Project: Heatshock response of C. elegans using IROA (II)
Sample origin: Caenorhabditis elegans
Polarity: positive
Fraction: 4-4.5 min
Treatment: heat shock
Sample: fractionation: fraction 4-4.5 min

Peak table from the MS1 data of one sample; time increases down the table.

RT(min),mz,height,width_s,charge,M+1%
0.80,310.9128,3.2e6,3,-,-
0.80,326.8868,3.1e6,2,-,-
0.80,394.8744,2.8e6,2,1,5
0.80,378.9003,2.5e6,3,-,-
0.80,462.8618,2.1e6,2,1,9
0.80,446.8879,1.7e6,3,-,-
0.80,410.8483,1.7e6,2,-,-
0.80,478.8359,1.6e6,2,-,-
0.80,362.9263,1.1e6,3,-,-
0.80,530.8494,9.6e5,2,-,-
0.80,546.8235,8.4e5,2,-,-
0.80,108.9488,8.0e5,3,-,-
0.80,598.8370,6.8e5,2,-,-
0.80,614.8109,6.2e5,2,-,-
0.80,426.8224,6.1e5,2,-,-
0.80,456.8439,5.7e5,3,-,-
0.80,336.8425,5.6e5,3,-,-
0.81,206.8860,1.8e6,2,-,-
0.81,342.8608,1.5e6,2,-,-
0.81,290.8472,8.4e5,2,-,-
0.81,494.8099,6.9e5,2,-,-
0.81,197.1069,6.4e5,3,-,-
0.81,252.8812,5.6e5,4,-,-
0.81,133.1336,6.6e5,3,-,-
0.81,216.0147,6.2e5,2,1,24
0.82,194.0327,7.7e5,3,-,-
0.82,200.0407,7.5e5,2,-,-
0.82,200.0528,5.0e5,3,-,-
0.82,178.0587,1.6e6,3,-,-
0.82,174.1603,1.5e6,3,-,-
0.82,184.0788,1.0e6,2,-,-
0.82,113.1074,8.8e5,3,-,-
0.82,190.1631,8.3e5,3,-,-
0.82,135.9772,5.6e5,1,-,-
0.82,196.1833,5.5e5,3,-,-
0.83,213.0749,3.8e6,2,-,-
0.83,203.1210,2.3e6,2,-,-
0.83,219.0949,2.1e6,2,-,-
0.83,189.1598,1.6e6,3,-,-
0.83,235.0567,1.3e6,2,-,-
0.83,219.0829,1.3e6,2,-,-
0.83,198.1900,1.2e6,3,-,-
0.83,214.0782,1.1e6,1,-,-
0.83,120.0033,9.1e5,2,-,-
0.83,197.1867,8.9e5,3,-,-
0.83,218.0916,8.6e5,2,-,-
0.83,180.9039,8.2e5,2,-,-
0.83,241.0768,7.7e5,2,-,-
0.83,165.9877,6.4e5,2,-,-
0.83,225.1029,6.3e5,2,-,-
0.83,182.1867,5.2e5,3,-,-
0.83,197.1009,4.1e6,2,-,-
0.83,157.0802,3.2e6,3,-,-
0.83,198.1043,1.2e6,2,-,-
0.83,161.1285,1.2e6,3,-,-
0.83,150.0140,1.1e6,2,-,-
0.83,167.1486,1.0e6,3,-,-
0.83,158.9220,9.9e5,2,-,-
0.83,202.1177,9.8e5,2,-,-
0.83,164.9301,7.4e5,2,-,-
0.83,164.0083,6.8e5,3,-,-
0.83,292.1978,5.9e5,1,-,-
0.83,166.0151,5.0e5,3,-,-
0.84,161.0935,2.8e6,3,-,-
0.84,223.0747,1.8e6,3,-,-
0.84,142.9481,1.8e6,3,-,-
0.84,128.0318,9.6e5,3,-,-
0.84,121.1077,9.1e5,2,-,-
0.84,128.0682,8.5e5,1,-,-
0.84,211.0720,6.0e5,4,-,-
0.84,76.0394,4.9e6,3,1,9
0.84,171.1856,1.8e6,2,-,-
0.84,144.0331,1.7e6,3,-,-
0.84,179.1071,1.3e6,3,-,-
0.84,182.1362,1.2e6,3,-,-
0.84,120.9662,1.1e6,3,-,-
0.84,143.0298,1.1e6,3,-,-
0.84,230.0982,1.0e6,3,-,-
0.84,206.0553,9.3e5,3,-,-
0.84,244.0411,8.0e5,3,-,-
0.84,110.0713,7.7e5,3,-,-
0.84,224.0781,6.9e5,3,-,-
0.84,229.0949,6.2e5,3,-,-
0.84,245.1972,6.2e5,2,-,-
0.84,239.9355,5.8e5,5,-,-
0.84,241.0311,5.6e5,3,-,-
0.84,177.1194,5.5e5,2,-,-
0.84,122.1145,5.3e5,2,-,-
0.84,122.0812,5.1e5,3,-,-
0.84,198.9090,4.9e5,4,-,-
0.85,92.0616,3.1e6,1,-,-
0.85,170.0925,2.3e6,2,-,-
0.85,142.0265,2.2e6,3,-,-
0.85,177.1159,1.8e6,2,-,-
0.85,198.1237,1.7e6,2,-,-
0.85,109.0600,1.6e6,3,-,-
0.85,216.9195,8.9e5,4,-,-
0.85,171.0958,8.0e5,2,-,-
0.85,79.0858,6.8e5,2,-,-
0.85,137.0824,6.2e5,5,-,-
0.85,154.9416,6.1e5,4,-,-
0.85,207.1537,6.0e5,1,-,-
0.85,199.1266,5.4e5,2,-,-
0.85,206.1504,5.2e5,2,-,-
0.85,195.1993,3.3e6,2,-,-
0.85,197.2059,3.3e6,2,-,-
0.85,189.1790,3.1e6,2,-,-
0.85,190.1824,2.7e6,2,-,-
0.85,196.2026,2.6e6,2,-,-
0.85,148.0039,1.9e6,3,1,11
0.85,194.1959,1.7e6,2,-,-
0.85,120.1019,1.4e6,2,-,-
0.85,116.0343,1.1e6,3,-,-
0.85,191.1857,1.0e6,2,-,-
0.85,193.1926,7.3e5,2,-,-
0.85,176.9806,5.2e5,3,-,-
0.86,188.0868,5.3e6,3,-,-
0.86,135.0482,2.6e6,3,-,-
0.86,187.0834,2.0e6,3,-,-
0.86,133.0605,1.8e6,6,-,-
0.86,88.0394,1.5e6,3,-,-
0.86,193.9301,1.2e6,4,-,-
0.86,172.9565,1.2e6,3,-,-
0.86,172.9524,1.1e6,4,-,-
0.86,148.0968,1.1e6,3,-,-
0.86,238.0450,1.1e6,4,-,-
0.86,243.0619,9.6e5,3,-,-
0.86,137.0549,9.1e5,3,-,-
0.86,195.9683,8.3e5,4,-,-
0.86,211.9406,6.2e5,5,-,-
0.86,264.1745,5.5e5,3,-,-
0.86,221.0799,4.6e6,3,-,-
0.86,220.0766,2.3e6,3,-,-
0.86,149.9404,1.8e6,4,-,-
0.86,138.0582,1.7e6,3,-,-
0.86,200.9472,1.4e6,4,-,-
0.86,136.0516,1.0e6,3,-,-
0.86,131.9298,8.4e5,4,-,-
0.86,219.0733,8.2e5,3,-,-
0.86,108.9139,6.5e5,3,-,-
0.86,229.9067,6.3e5,3,-,-
0.86,223.9631,5.2e5,3,-,-
0.86,143.1067,4.7e5,170,-,-
0.87,98.9842,5.4e6,5,-,-
0.87,148.0798,2.3e6,3,-,-
0.87,122.0718,8.0e5,1,-,-
0.87,151.9374,6.7e5,3,-,-
0.87,173.0210,5.8e5,3,-,-
0.87,177.0871,4.8e5,3,-,-
0.88,126.9244,9.2e5,4,-,-
0.88,152.0932,2.3e6,3,-,-
0.88,267.0571,2.0e6,5,-,-
0.88,151.0899,1.4e6,3,-,-
0.88,350.0846,1.3e6,2,-,-
0.88,262.0403,9.7e5,6,1,29
0.88,132.0656,9.6e5,5,-,-
0.88,149.0832,9.4e5,3,-,-
0.88,356.1048,9.3e5,3,1,24
0.88,355.1014,7.1e5,2,-,-
0.88,113.0598,6.6e5,172,-,-
0.88,351.0881,6.2e5,3,-,-
0.88,353.0948,6.1e5,3,-,-
0.88,77.0702,6.1e5,3,-,-
0.88,298.9928,5.9e5,3,-,-
0.88,287.0322,5.6e5,5,-,-
0.89,150.0669,2.1e6,2,-,-
0.89,289.0390,1.7e6,5,-,-
0.89,288.0357,1.2e6,5,-,-
0.89,278.0635,1.1e6,4,-,-
0.89,142.0475,1.0e6,3,-,-
0.89,247.0398,8.3e5,5,-,-
0.89,380.0954,5.2e5,3,-,-
0.89,243.0265,4.1e6,5,-,-
0.89,263.1269,4.0e6,3,-,-
0.89,123.0756,3.3e6,3,-,-
0.89,261.0370,3.1e6,5,-,-
0.89,283.0189,3.0e6,5,1,30
0.89,249.0465,2.7e6,5,-,-
0.89,74.0601,2.6e6,4,1,13
0.89,248.0432,1.8e6,5,-,-
0.89,262.1235,1.7e6,2,-,-
0.89,134.1176,1.3e6,3,-,-
0.89,244.0298,1.3e6,5,1,23
0.89,280.0920,9.9e5,4,-,-
0.89,283.0803,5.2e5,4,-,-
0.89,386.1156,5.0e5,2,-,-
0.89,287.1155,4.8e5,4,-,-
0.90,164.1282,5.0e6,3,1,8
0.90,284.0836,8.4e5,4,-,-
0.90,288.1189,5.4e5,4,-,-
0.90,102.0551,4.4e6,4,-,-
0.90,204.1174,2.6e6,4,-,-
0.90,164.0918,2.1e6,3,-,-
0.90,106.0684,1.9e6,4,-,-
0.90,112.9999,1.5e6,4,-,-
0.91,135.0667,4.2e6,4,-,-
0.91,131.0533,3.1e6,4,-,-
0.91,134.0634,2.7e6,3,-,-
0.91,226.2027,2.2e6,3,1,15
0.91,203.1140,2.1e6,4,-,-
0.91,202.1108,9.5e5,4,-,-
0.91,132.0567,9.3e5,4,-,-
0.91,103.0585,8.7e5,3,-,-
0.91,186.1069,7.8e5,4,-,-
0.91,206.0627,7.3e5,4,-,-
0.91,414.1104,6.3e5,3,-,-
0.91,105.0651,6.2e5,4,-,-
0.91,271.0432,5.6e5,4,-,-
0.91,185.0557,5.6e5,3,-,-
0.91,88.0579,5.3e5,4,-,-
0.91,171.0457,5.2e5,3,-,-
0.91,127.0390,5.0e5,10,-,-
0.91,154.0836,4.9e5,3,-,-
0.91,246.0364,4.9e5,4,-,-
0.91,177.0316,4.7e5,4,-,-
0.91,198.0973,5.0e6,4,-,-
0.91,209.0728,3.1e6,4,-,-
0.91,221.1860,2.4e6,3,-,-
0.91,208.0694,2.3e6,4,-,-
0.91,204.0560,1.6e6,4,1,22
0.91,205.0683,1.3e6,4,-,-
0.91,183.0864,1.2e6,3,-,-
0.91,225.1994,1.2e6,3,-,-
0.91,207.0661,1.1e6,4,-,-
0.91,222.1893,9.0e5,3,-,-
0.91,145.0496,7.8e5,5,-,-
0.91,408.0903,6.6e5,3,-,-
0.91,201.1073,6.5e5,4,-,-
0.91,413.1071,6.4e5,3,-,-
0.91,174.0559,5.8e5,4,-,-
0.92,203.0526,5.7e6,4,-,-
0.92,170.0424,2.0e6,4,-,-
0.92,180.0867,1.5e6,5,-,-
0.92,139.5310,1.3e6,4,-,-
0.92,199.1005,1.2e6,4,-,-
0.92,175.0593,8.7e5,4,-,-
0.92,287.0155,7.9e5,4,-,-
0.92,129.1024,6.2e5,3,-,-
0.92,133.5358,5.6e5,3,-,-
0.92,185.1035,4.8e5,4,-,-
0.92,236.1685,3.9e6,3,1,22
0.92,244.1954,2.2e6,2,-,-
0.92,238.1753,1.9e6,2,-,-
0.92,245.1988,1.8e6,2,-,-
0.92,280.9955,1.4e6,4,1,28
0.92,243.1920,1.2e6,3,-,-
0.92,83.0216,9.3e5,3,-,-
0.92,142.5412,8.3e5,4,-,-
0.92,130.5257,7.7e5,4,-,-
0.93,104.0707,3.3e6,3,-,-
0.93,144.9921,1.4e6,3,-,-
0.93,160.9644,1.0e6,3,-,-
0.93,265.0230,1.0e6,4,1,31
0.93,166.0533,5.8e5,3,-,-
0.93,201.9909,5.6e5,4,-,-
0.93,86.0601,5.5e5,25,-,-
0.93,178.9750,8.2e5,3,-,-
0.93,279.1913,8.1e5,2,-,-
0.93,286.2149,6.2e5,2,-,-
0.93,87.0441,5.5e5,4,-,-
0.93,142.0394,5.1e5,4,-,-
0.94,145.0850,1.9e6,4,-,-
0.94,176.1030,1.9e6,3,1,15
0.94,144.0816,1.3e6,4,-,-
0.94,119.0838,9.4e5,4,-,-
0.94,159.0765,6.7e5,3,-,-
0.94,257.1471,5.7e5,3,-,-
0.94,140.0682,5.1e6,5,1,16
0.94,189.1346,1.1e6,4,-,-
0.94,196.1581,5.4e5,3,-,-
0.94,195.1547,5.1e5,3,-,-
0.94,262.1639,4.9e5,3,-,-
0.95,167.1293,3.2e6,3,-,-
0.95,166.1259,7.6e5,3,-,-
0.95,156.0422,6.7e5,5,-,-
0.96,118.0828,1.0e6,2,-,-
0.96,249.1920,9.6e5,3,-,-
0.96,146.9376,9.0e5,57,-,-
0.96,254.2088,9.6e5,3,1,20
0.96,250.1953,5.1e5,3,-,-
0.97,128.5213,1.6e6,3,-,-
0.97,130.5281,1.4e6,3,-,-
0.97,134.1199,1.2e6,4,-,-
0.97,116.0456,9.9e5,3,-,-
0.97,243.0037,8.7e5,3,-,-
0.97,186.0529,7.8e5,3,-,-
0.97,258.9761,7.2e5,3,-,-
0.97,182.0399,6.8e5,3,-,-
0.97,247.0170,6.3e5,3,-,-
0.97,184.0434,5.5e5,3,-,-
0.97,136.1266,4.9e6,4,-,-
0.97,181.0332,2.6e6,3,1,15
0.97,185.0466,2.2e6,3,-,-
0.97,164.0709,1.9e6,3,-,-
0.97,160.0576,1.8e6,3,1,20
0.97,160.0547,1.4e6,3,-,-
0.97,119.1000,1.3e6,4,-,-
0.97,119.0556,1.0e6,3,-,-
0.97,262.9894,7.1e5,3,-,-
0.97,118.0972,6.8e5,6,-,-
0.98,120.1034,4.1e6,4,-,-
0.98,173.0427,3.4e6,4,2,13
0.98,135.1232,1.4e6,4,-,-
0.98,98.0601,6.4e5,4,-,-
0.98,192.9796,2.8e6,4,-,-
0.98,345.0781,2.8e6,4,1,13
0.98,177.0071,2.8e6,4,-,-
0.98,116.0901,2.0e6,4,-,-
0.98,156.1496,1.4e6,6,1,19
0.98,196.0639,1.2e6,3,-,-
0.98,191.9716,8.2e5,3,-,-
0.99,157.0972,2.5e6,3,-,-
0.99,153.1887,2.0e6,18,-,-
0.99,115.0367,1.8e6,3,-,-
0.99,95.5230,1.1e6,4,-,-
0.99,157.1529,9.2e5,4,-,-
0.99,202.0840,6.7e5,3,-,-
0.99,113.0679,5.7e5,3,-,-
0.99,158.1035,5.3e5,3,-,-
0.99,146.1652,3.1e6,32,-,-
0.99,108.0841,2.4e6,3,-,-
0.99,163.1730,1.1e6,5,-,-
0.99,171.0764,9.8e5,3,-,-
0.99,152.1854,9.6e5,17,-,-
0.99,147.1686,9.1e5,27,-,-
0.99,107.0807,7.1e5,3,-,-
0.99,93.0547,6.3e5,4,-,-
0.99,105.0740,5.7e5,4,-,-
0.99,162.1697,5.2e5,5,-,-
1.00,371.1870,3.6e6,4,-,-
1.00,369.1803,2.4e6,4,-,-
1.00,115.0726,9.8e5,3,-,-
1.00,361.1534,3.1e6,4,1,28
1.00,370.1836,3.1e6,4,-,-
1.00,114.0663,1.7e6,3,1,12
1.00,216.0673,9.1e5,4,-,-
1.01,372.1903,2.5e6,4,-,-
1.01,366.1089,1.6e6,4,-,-
1.01,118.0772,1.4e6,1,-,-
1.01,374.1357,1.2e6,4,-,-
1.01,112.0506,7.1e5,4,-,-
1.01,373.1324,7.0e5,4,-,-
1.01,215.5656,5.4e5,4,-,-
1.01,372.1293,5.1e5,4,-,-
1.01,119.0807,4.6e6,1,-,-
1.01,365.1055,3.0e6,4,-,-
1.01,211.5521,2.0e6,4,-,-
1.01,376.1423,1.8e6,4,-,-
1.01,375.1390,1.5e6,4,-,-
1.01,368.1769,1.4e6,4,-,-
1.01,377.1457,1.2e6,4,-,-
1.01,212.0538,1.2e6,4,-,-
1.01,217.0707,1.2e6,4,-,-
1.01,217.5723,1.0e6,4,-,-
1.01,367.1736,7.7e5,4,-,-
1.01,207.1992,5.0e5,4,-,-
1.02,216.5689,1.1e6,4,-,-
1.02,443.0484,7.6e5,4,-,-
1.02,133.1053,7.0e5,4,-,-
1.02,367.1122,6.9e5,4,-,-
1.02,200.1759,5.7e5,4,-,-
1.02,132.1020,2.6e6,3,-,-
1.02,138.1221,2.1e6,3,-,-
1.02,160.0969,1.3e6,3,-,-
1.02,137.1188,7.3e5,3,-,-
1.02,427.0761,5.3e5,4,-,-
1.03,138.0550,5.3e6,4,1,8
1.03,118.0774,4.6e6,3,-,-
1.03,70.0653,1.5e6,3,-,-
1.03,251.1026,8.5e5,4,-,-
1.03,143.0695,7.4e5,4,-,-
1.03,160.0370,6.9e5,3,-,-
1.03,200.0442,6.1e5,4,-,-
1.03,250.0992,5.6e5,3,-,-
1.04,122.1190,5.3e6,3,-,-
1.04,117.1022,4.8e6,3,-,-
1.04,105.0925,1.9e6,3,-,-
1.04,133.0801,1.8e6,3,1,12
1.04,118.1056,1.7e6,3,-,-
1.04,244.0792,7.5e5,4,-,-
1.04,132.0768,5.6e6,3,-,-
1.04,138.0526,1.8e6,3,-,-
1.04,100.0757,1.5e6,3,-,-
1.04,134.0835,1.3e6,3,-,-
1.04,135.0869,1.0e6,3,-,-
1.04,119.1090,9.3e5,3,-,-
1.04,74.0786,8.3e5,3,-,-
1.04,252.1060,8.2e5,4,-,-
1.04,104.0892,7.0e5,3,-,-
1.04,154.0587,5.1e5,3,-,-
1.05,223.9884,6.7e5,40,-,-
1.05,171.9590,5.5e5,60,-,-
1.05,142.9591,5.4e5,42,-,-
1.05,161.0921,4.8e5,5,-,-
1.06,127.0503,5.3e5,3,-,-
1.06,167.0929,5.7e6,3,-,-
1.06,163.0794,4.7e6,3,1,15
1.06,151.0979,3.0e6,4,1,11
1.06,164.9481,2.1e6,116,-,-
1.06,144.0656,1.6e6,3,-,-
